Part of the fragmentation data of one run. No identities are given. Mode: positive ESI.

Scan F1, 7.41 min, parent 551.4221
high, over 30%: 266.2836 267.2884 533.5500 551.4242
mid, 5 to 30%: 284.2961 285.2992 471.3662 495.2686 532.5501
low, up to 5%: 133.1041 439.2019

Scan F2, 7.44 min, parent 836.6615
high, over 30%: 836.6592
mid, 5 to 30%: 521.3882 539.3881 563.3923 575.5040 577.5490 591.5212 601.5080 651.5363 783.5995 783.6127 785.6102
low, up to 5%: 547.4730 563.5039 565.3974 801.6130 801.6448 819.6439

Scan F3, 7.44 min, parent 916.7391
high, over 30%: 916.7316
mid, 5 to 30%: 309.2792 575.5026 589.4885 617.4406 643.4542 881.6959 899.6976
low, up to 5%: 307.1793 573.4817 603.4717 605.4890 619.4652 631.5111 645.4685 809.6592 864.6999 899.7296

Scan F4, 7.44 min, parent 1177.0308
high, over 30%: 549.4897 575.5051 610.5419
mid, 5 to 30%: 311.2596 313.2757 337.2751 584.5258 593.5167 1177.0354
low, up to 5%: 339.2908 567.4966

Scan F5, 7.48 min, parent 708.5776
high, over 30%: 495.2632 551.3243 607.3911 663.4531
mid, 5 to 30%: 411.3117 435.3110 439.2024 575.4997 708.5729
low, up to 5%: 383.1399 667.2323

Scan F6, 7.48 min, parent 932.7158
high, over 30%: 932.7122
mid, 5 to 30%: 573.4902 601.4391 617.4435 879.6566 879.7608 897.6771
low, up to 5%: 575.4947 625.4547 627.4539 641.4309 659.4471 821.6470 863.6755 879.6708 914.7134 915.6792 915.7157

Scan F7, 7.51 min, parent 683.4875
high, over 30%: 610.4000 666.4615
mid, 5 to 30%: 498.2700 554.3293 683.4890
low, up to 5%: 440.2051 442.2210 496.2646 497.2835 553.3216 553.3450 609.4118 665.4442

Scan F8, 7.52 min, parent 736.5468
high, over 30%: 437.3232 439.3436 465.3578 491.3695 547.4709 575.4976
mid, 5 to 30%: 155.1081 229.1434 463.3087 463.3372 493.3829 493.3981 575.5175 719.5765 734.2239
low, up to 5%: 439.2862 519.4005 603.5103

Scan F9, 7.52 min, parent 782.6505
high, over 30%: 509.3838 747.6117 782.6416
mid, 5 to 30%: 227.1273 390.3083 483.3675 491.3708 577.5183 641.5838
low, up to 5%: 171.1017 389.3000 391.3124 392.2898 393.2947 765.6193

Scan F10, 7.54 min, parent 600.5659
high, over 30%: 565.5099
mid, 5 to 30%: 299.2599 300.2598 301.2651 313.2732 314.2789 315.2839 325.2722 326.2766 327.2817 340.2964 341.2949 583.5184
low, up to 5%: 312.2626 339.2926 411.3446 564.5066

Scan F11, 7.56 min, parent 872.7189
high, over 30%: 872.7081
mid, 5 to 30%: 309.2783 687.6266 854.6860
low, up to 5%: 423.3853 547.4728 549.4825 559.4410 573.5046 575.5046 599.3929 599.4990 600.4587 814.6777 819.6353 837.6445 854.7318 869.9731

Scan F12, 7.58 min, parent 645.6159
high, over 30%: 627.5928
mid, 5 to 30%: 262.2539 263.2570 609.5847
low, up to 5%: 280.2660 597.5813

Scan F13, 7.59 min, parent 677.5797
high, over 30%: 677.5698
mid, 5 to 30%: 59.0636 379.2834 380.2879 579.5338 600.5086 660.5304
low, up to 5%: 121.0998 264.2379 377.2665 381.3050 490.3969 526.4916 562.4252 599.4954 642.5234 659.5191 660.5030

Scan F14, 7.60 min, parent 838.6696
high, over 30%: 838.6738
mid, 5 to 30%: 539.3920 547.3889 565.4114 565.5116 577.5214 653.5493 803.6306 803.6703
low, up to 5%: 505.3466 507.3890 549.4839 575.5096 576.5187 655.5700 701.2790 743.5923 821.6237

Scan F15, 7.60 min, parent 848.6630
high, over 30%: 848.6743
mid, 5 to 30%: 533.4223 551.5057 563.4623 573.4913 575.5076 603.5364 663.6151 813.6593 830.6800 831.6382 831.6734
low, up to 5%: 535.4393 549.3829 549.4947 601.5183 662.6143 663.6377

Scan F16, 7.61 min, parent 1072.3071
high, over 30%: 1072.3059
mid, 5 to 30%: 281.0535 355.0713 371.1038 429.0932 445.1180 503.1055 1037.2665
low, up to 5%: 221.0792 266.9947 297.0801 341.0175 415.0399 519.1357 577.1315 725.1801 799.1673 815.2169

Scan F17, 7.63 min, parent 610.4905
high, over 30%: 313.2751 575.5037
mid, 5 to 30%: 311.2590 337.2744 339.2907
low, up to 5%: 263.2368 593.5137

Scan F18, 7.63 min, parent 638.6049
high, over 30%: 603.5258
mid, 5 to 30%: 337.2742 338.2784 339.2854 340.2942 341.2968 621.5366
low, up to 5%: 602.5231

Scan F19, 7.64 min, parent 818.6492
high, over 30%: 818.6459
mid, 5 to 30%: 519.3716 521.3857 545.3853 575.4994 633.5862
low, up to 5%: 135.1174 163.1101 184.0748 209.1184 284.2676 519.3483 521.4300 547.3885 601.5125 603.5416 783.5965 800.6285

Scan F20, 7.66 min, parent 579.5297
high, over 30%: 579.5326
low, up to 5%: 71.0921 95.0894 544.4807

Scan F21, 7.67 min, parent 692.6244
high, over 30%: 577.5222 692.6223
mid, 5 to 30%: 74.0999 100.1140 314.2776 340.2936 342.9622 354.2630 381.3122 421.2961 587.4807 632.4656 675.4991 675.5253 675.5674
low, up to 5%: 627.5450

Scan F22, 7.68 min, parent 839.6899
high, over 30%: 839.6779
mid, 5 to 30%: 184.0746
low, up to 5%: 482.3526 492.3792 539.4073 540.3890 540.4123 542.3948 544.4379 548.3969 550.4866 565.4063 566.4030 576.5034 654.5539 786.6110 804.6347 822.6215

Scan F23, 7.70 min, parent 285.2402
high, over 30%: 285.2408
mid, 5 to 30%: 57.0737 71.0890 85.0990 181.0117 201.1115
low, up to 5%: 69.0816 100.0418 142.0824 165.0033

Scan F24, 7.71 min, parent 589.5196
high, over 30%: 554.5135 589.5192
mid, 5 to 30%: 313.2751 314.2767 315.2811 316.2828
low, up to 5%: 551.5027 552.5052 553.5068 572.5231

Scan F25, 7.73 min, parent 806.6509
high, over 30%: 806.6412
mid, 5 to 30%: 507.3657 533.3834 577.5172
low, up to 5%: 309.2760 361.2760 387.2893 420.3193 446.3402 509.3916 535.3990 549.4890 561.3997 601.5292 603.5430 665.5802 771.6285 789.6073

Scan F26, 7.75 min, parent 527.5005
high, over 30%: 285.2432 509.4908 527.4929
low, up to 5%: 81.0742 95.0866 229.2210

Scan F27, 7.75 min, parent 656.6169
high, over 30%: 88.1138 591.3751 656.6080
mid, 5 to 30%: 88.0772 281.0150 309.0481 325.0376 361.2811 549.2937 549.5010 579.3268 620.5922 621.4162 638.6205 639.4310 639.4652
low, up to 5%: 355.2859 639.3160

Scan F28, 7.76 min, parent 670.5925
high, over 30%: 397.2946 551.5042
mid, 5 to 30%: 88.1161 102.0919 102.1293 313.2707 383.3116 385.2658 386.2810 387.2842 389.2934 425.3304 523.4760 652.6084 653.5411
low, up to 5%: 239.2345 264.2766 355.2834

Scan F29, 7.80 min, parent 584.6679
high, over 30%: 311.2590 313.2744 549.4872
mid, 5 to 30%: 567.5004
low, up to 5%: 285.2426 339.2927

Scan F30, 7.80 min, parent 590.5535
high, over 30%: 553.5070 554.5074 555.5189
mid, 5 to 30%: 314.2780 315.2741 316.2852 317.2901 555.4844 572.5823
low, up to 5%: 280.2955 313.2777

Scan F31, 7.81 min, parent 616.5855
high, over 30%: 581.5309
mid, 5 to 30%: 313.2741 314.2769 315.2802 316.2852 317.2865 339.2899 340.2936 341.2969 342.2999 343.3013 577.5181 579.5245 599.5428
low, up to 5%: 580.5278

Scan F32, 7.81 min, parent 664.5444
high, over 30%: 313.2758 314.2769 629.5438 647.5539
mid, 5 to 30%: 298.2649 315.2800 316.2730 339.2892 340.2954 341.2953 365.3057 367.2898 389.3018 390.3072 391.3176 559.4734 608.3835 646.5426

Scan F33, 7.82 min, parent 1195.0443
high, over 30%: 600.5384 626.5324 1195.0537
mid, 5 to 30%: 339.2963 353.2709 355.2920 521.4586 551.4987 577.5131 599.5655 600.5117 600.5995 612.5520 613.5666 617.5055 618.5165 1177.8120
low, up to 5%: 617.5246

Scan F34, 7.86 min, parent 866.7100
high, over 30%: 866.7047
mid, 5 to 30%: 507.3698 521.4584 561.4410 587.4656 589.4803 691.5433 815.6754 831.6738
low, up to 5%: 435.3087 531.4019 535.3965 559.4319 567.4160 577.5195 691.5674 797.6617 813.6561

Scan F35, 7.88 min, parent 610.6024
high, over 30%: 313.2747 337.2739 575.5068
mid, 5 to 30%: 311.2588 339.2892 593.5172
low, up to 5%: 263.2361 577.5155

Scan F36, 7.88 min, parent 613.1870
high, over 30%: 313.2750 339.2909 577.5194 578.5240
mid, 5 to 30%: 314.2788 340.2941 595.5309 596.5330

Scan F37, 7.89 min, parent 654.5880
high, over 30%: 355.2827 356.2880 357.2926 380.2892 381.2950 382.3040 383.3078 549.4804 577.5109
mid, 5 to 30%: 264.2406 353.2708 354.2739 379.2847 408.3201 409.3234 548.4756 576.5082 637.5319

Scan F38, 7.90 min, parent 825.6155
high, over 30%: 808.6379
mid, 5 to 30%: 309.2807 310.2836 494.3974 508.3748 533.4194 534.4243 549.4879 550.4977 551.5085 552.5044 576.5068 578.5184 684.6013 790.6684 807.6335
low, up to 5%: 465.3608 466.3697

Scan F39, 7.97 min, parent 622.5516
high, over 30%: 337.2752 338.2791 339.2839 604.5419 604.5906 622.5540
mid, 5 to 30%: 262.2533 263.2556 264.2615 340.2955 341.3057 586.5826 587.5384 605.5449
low, up to 5%: 266.2829 267.2873 281.2687 342.3086

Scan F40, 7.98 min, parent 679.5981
high, over 30%: 381.3006 382.3043 407.3162 408.3196 574.4912 602.5231
mid, 5 to 30%: 263.2382 379.2840 380.2891 573.4890 662.5449
low, up to 5%: 264.2395 492.4131 644.5367

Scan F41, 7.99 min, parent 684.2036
high, over 30%: 429.0909 684.2020
mid, 5 to 30%: 266.9995 281.0497 341.0191 355.0683
low, up to 5%: 147.0689 207.0322 221.0829 295.1074 324.9844 400.9829 415.0284 667.1479 679.5523

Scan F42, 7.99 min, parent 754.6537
high, over 30%: 481.3882 549.4897 577.5167 719.6173 754.6490
mid, 5 to 30%: 313.2764 339.2918 455.3738 463.3788 465.3945 467.4098 737.6205
low, up to 5%: 480.3396 493.4252 495.4437 551.4974 579.5266 579.5448

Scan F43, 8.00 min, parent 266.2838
high, over 30%: 266.2859
mid, 5 to 30%: 183.1432 231.1549 249.2027
low, up to 5%: 59.0485 59.0562 84.0785 95.0909 123.0913 155.1226 165.0938 165.1137 182.0893 182.1278 231.0798

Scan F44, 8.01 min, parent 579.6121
high, over 30%: 266.2850 267.2886 561.5809
mid, 5 to 30%: 284.2961 285.3002 312.3280 313.3293 337.2743 561.5238
low, up to 5%: 311.2610

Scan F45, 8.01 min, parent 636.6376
high, over 30%: 337.2755 339.2911 601.5175 636.6386
mid, 5 to 30%: 59.0658 619.5293
low, up to 5%: 618.5851

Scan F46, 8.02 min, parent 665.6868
high, over 30%: 630.5546
mid, 5 to 30%: 337.2750 338.2790 339.2914 340.2946 365.3067 366.3103 367.3224 368.3257 648.5660

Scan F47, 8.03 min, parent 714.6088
high, over 30%: 523.4728 714.6160
mid, 5 to 30%: 285.2431 313.2737 339.2924 679.5749 697.5757
low, up to 5%: 491.4078 541.4895

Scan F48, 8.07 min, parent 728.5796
high, over 30%: 523.4683 728.5801
mid, 5 to 30%: 407.3134 623.5052 711.5635
low, up to 5%: 203.1797 269.2261 285.2378 287.2361 337.2697 409.3328 431.3164 437.3628 454.3589 457.3269 551.5074 643.5327 711.6145

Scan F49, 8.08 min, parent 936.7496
high, over 30%: 936.7474
mid, 5 to 30%: 577.5184 603.4608 629.4773 825.6942 867.6993
low, up to 5%: 273.1841 291.1953 493.3842 531.4411 547.4374 557.4576 561.4262 569.4597 573.4515 587.4500 813.7001 885.7180

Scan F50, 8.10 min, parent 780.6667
high, over 30%: 763.6094 780.6584
mid, 5 to 30%: 309.2793 481.3528 481.3862 489.3942 493.4238 507.3830 521.4569 549.4841 575.5063 577.5161 603.5360 745.6337
low, up to 5%: 463.3435 465.3934 509.4140 591.5011

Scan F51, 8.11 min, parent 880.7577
high, over 30%: 549.4872 589.4819 845.7175 880.7494
mid, 5 to 30%: 521.3815 591.5006 617.5135 827.7129
low, up to 5%: 547.4708 563.4664 575.5022 603.5378 863.7229

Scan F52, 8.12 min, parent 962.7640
high, over 30%: 962.7637
mid, 5 to 30%: 603.5353 629.4732 893.7183
low, up to 5%: 339.2928 557.4528 573.4514 575.4999 577.5186 655.4948 663.4802 839.7049 851.7067 855.7087 869.6812 909.7120 911.7335 927.7275

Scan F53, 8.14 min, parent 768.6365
high, over 30%: 494.3907 495.3828 549.4868 575.5047 577.5119 733.6324
mid, 5 to 30%: 313.2701 453.3616 468.3764 469.3492 469.3856 477.3965 497.3879 576.5173 578.5161 579.5194 627.5374 751.6313

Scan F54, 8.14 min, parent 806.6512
high, over 30%: 533.3804 575.5021 771.6492
mid, 5 to 30%: 491.4093 493.4215 507.3738 509.3920 515.4124 517.4306 519.4376 521.4575 535.4348 547.4683 561.4502 589.4806 603.5342 753.6443 789.6527

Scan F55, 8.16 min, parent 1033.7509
high, over 30%: 1033.7446
mid, 5 to 30%: 309.2768
low, up to 5%: 283.2610 465.3398 564.4279 575.5078 577.5275 578.5289 603.5300 605.5597 809.5784 809.6247 811.5875 817.5734 833.6509 891.6678 973.7043 1016.7636

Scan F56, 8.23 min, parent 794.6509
high, over 30%: 521.3821 794.6588
mid, 5 to 30%: 497.3816 575.4998 577.5170 777.6391
low, up to 5%: 264.2675 453.3571 479.3701 489.3580 494.3921 495.3681 495.3940 503.4095 523.3986 603.5291 745.5995 759.6459

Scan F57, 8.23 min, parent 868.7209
high, over 30%: 868.7180
mid, 5 to 30%: 509.3798 523.4723 535.3983 561.4515 577.5143 589.4816 693.5660 817.6855 851.6760
low, up to 5%: 313.2710 467.3667 549.4864 571.4211 577.4553 773.6312 791.6316 833.6834

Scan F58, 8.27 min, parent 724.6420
high, over 30%: 88.1144 577.5204 724.6372
mid, 5 to 30%: 451.3431
low, up to 5%: 425.3266 465.3906 493.4266 521.4576 549.4897 605.5496

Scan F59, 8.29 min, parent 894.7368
high, over 30%: 894.7380
mid, 5 to 30%: 549.4877 587.4649 589.4807 719.5807 843.6999
low, up to 5%: 463.3394 465.3591 467.3750 505.3910 535.4003 561.4516 603.4624 605.4766 615.5022 621.4715 859.7004 877.7067

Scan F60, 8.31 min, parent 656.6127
high, over 30%: 381.2999 382.3040 383.3083 384.3195 385.3222 551.4937
mid, 5 to 30%: 355.2850 356.2884 357.2908 410.3352 411.3364 549.4857 550.4911 579.5252
low, up to 5%: 639.5461

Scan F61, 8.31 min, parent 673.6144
high, over 30%: 389.3063 390.3095 656.5671
mid, 5 to 30%: 269.2292 293.2259 311.2419 312.2409 315.2652 341.3056 385.2688 386.2753 387.2906 388.2935 407.3210 415.3174 416.3223 551.5031 638.5657

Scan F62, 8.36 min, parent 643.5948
high, over 30%: 608.5618
mid, 5 to 30%: 340.2929 341.2982 342.3060 343.3139 344.3170 369.3021 370.3047 383.3175 384.3196 398.3348 538.4923 606.5559 607.5609
low, up to 5%: 339.2909 397.3326 426.3690 626.5776

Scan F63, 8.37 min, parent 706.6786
high, over 30%: 409.3312 435.3470 519.4406 573.4882
mid, 5 to 30%: 263.2369 383.3192 384.3195 385.3239 407.3173 463.3793 489.3953 491.4108 517.4250 545.4589 601.5172 671.5555 689.5680
low, up to 5%: 433.3253

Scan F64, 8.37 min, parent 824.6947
high, over 30%: 577.5195 824.6922
mid, 5 to 30%: 495.4421 533.4213 549.4894 551.5040 561.4492 589.4838 773.6703 789.6677
low, up to 5%: 277.2174 313.2788 507.4106 523.4727 573.4852 575.5050 771.6602 806.6880

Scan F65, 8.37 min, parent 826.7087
high, over 30%: 467.3742 493.3905 577.5184 791.6762 826.6990
mid, 5 to 30%: 549.4872 551.5046 579.5270 809.6544
low, up to 5%: 313.2733 535.4423 553.3884 553.5113 578.5238 597.4904 731.6110 749.6288 808.6992

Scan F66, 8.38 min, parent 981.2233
high, over 30%: 309.2829 981.2272
mid, 5 to 30%: 310.2887 313.2715 353.3040 577.5229 629.4930 653.5278 707.4971 945.7374
low, up to 5%: 88.1168 133.0924 613.4779 633.5035 665.5306 707.5341 945.7022 963.6993

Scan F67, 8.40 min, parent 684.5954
high, over 30%: 684.5921
mid, 5 to 30%: 384.3147 385.3219 386.3245 387.3326 408.3223 409.3253 410.3303 411.3257 577.5126 578.5095 579.5133
low, up to 5%: 265.2452 339.2918 383.3086 412.3430 413.3434 429.0819

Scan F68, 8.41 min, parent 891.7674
high, over 30%: 575.5024 617.5107 855.7347 856.7115 873.7516 874.7047
mid, 5 to 30%: 549.4898 550.4847 573.4866 576.5095 577.5087 578.5211 591.5021 593.5073 599.5073 618.5076 619.5285 874.7593

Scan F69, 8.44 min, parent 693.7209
high, over 30%: 88.1138 658.5826 693.7236
mid, 5 to 30%: 337.2761 339.2871 340.2961 394.3378 396.3578 606.6210 630.6193 648.6364 676.5983
low, up to 5%: 262.2551 266.2813 338.2788 393.3399 395.3151 395.3514

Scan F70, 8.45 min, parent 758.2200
high, over 30%: 758.2207
mid, 5 to 30%: 281.0503 341.0171 355.0697 415.0343 429.0907 503.1053
low, up to 5%: 147.0662 207.0293 221.0826 266.9963 295.1041 326.9674 475.0127 523.4738 524.4743 739.6485 741.2100

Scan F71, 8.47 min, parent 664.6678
high, over 30%: 646.6392 664.6703
mid, 5 to 30%: 59.0643 278.2821 279.2871 280.2944 608.3978 628.6273 629.5405
low, up to 5%: 266.2766 341.3041 377.2493 384.3195 549.4852 646.5650 647.5317 647.5518 647.5807

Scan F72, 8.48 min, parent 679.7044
high, over 30%: 383.3148 407.3121 606.6168 679.7054
mid, 5 to 30%: 74.0985 266.2823 382.2946 405.2884 406.2980 408.3170 573.4925 574.4974 575.4994 588.6141 602.5212 616.6367 634.6519 662.5432

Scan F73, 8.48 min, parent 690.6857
high, over 30%: 690.6832
mid, 5 to 30%: 59.0646 361.2802 369.3373 407.3242 528.4723 575.4838 575.5095 589.6143 602.5241 655.5612 673.5244 673.5891
low, up to 5%: 383.3111 408.3286 655.4816 672.5630 673.5637

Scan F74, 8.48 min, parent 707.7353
high, over 30%: 407.3159 408.3198 409.3318 410.3354 602.5214
mid, 5 to 30%: 434.3358 435.3463 436.3501 574.4915 601.5188 690.5751
low, up to 5%: 263.2373 411.3470 412.3503 433.3321 520.4449 573.4855 672.5634

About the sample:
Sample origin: Homo sapiens
This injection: method: positive ion mode; time: 7 days; dose: 1 uM; material: white adipose tissue
Dataset: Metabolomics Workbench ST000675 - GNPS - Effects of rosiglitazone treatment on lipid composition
